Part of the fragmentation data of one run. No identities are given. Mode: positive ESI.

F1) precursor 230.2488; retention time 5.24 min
186.220 <10> 230.249 <100>

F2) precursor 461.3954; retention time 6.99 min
180.124 <33> 282.280 <100> 283.283 <22> 461.393 <16>

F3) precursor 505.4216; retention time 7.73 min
196.120 <9> 227.176 <22> 282.281 <10> 310.311 <100> 311.314 <30>

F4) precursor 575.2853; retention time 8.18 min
215.128 <8> 283.261 <7> 455.330 <7> 575.283 <100>

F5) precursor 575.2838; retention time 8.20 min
215.126 <14> 283.259 <17> 284.267 <6> 455.339 <11> 495.328 <5> 573.453 <8> 575.285 <100>

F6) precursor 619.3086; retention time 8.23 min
499.361 <8> 619.310 <100>

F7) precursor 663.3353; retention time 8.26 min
371.165 <2> 543.384 <8> 661.449 <3> 663.336 <100>

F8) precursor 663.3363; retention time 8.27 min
371.170 <1> 543.383 <5> 544.391 <2> 583.372 <2> 660.479 <2> 661.433 <1> 661.469 <2> 663.334 <100>

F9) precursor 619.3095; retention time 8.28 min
319.224 <5> 320.226 <4> 499.363 <8> 616.444 <5> 617.435 <3> 619.309 <100>

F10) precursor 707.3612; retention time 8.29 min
587.409 <5> 606.422 <2> 607.427 <2> 704.504 <3> 707.361 <100>

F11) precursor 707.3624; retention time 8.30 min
587.412 <4> 605.427 <4> 606.418 <3> 607.429 <5> 707.360 <100>

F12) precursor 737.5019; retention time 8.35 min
737.500 <100>

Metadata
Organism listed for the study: Homo sapiens
MS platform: maXis
Material: child mattress dust
Health: no asthma
Data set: Mattress Dust
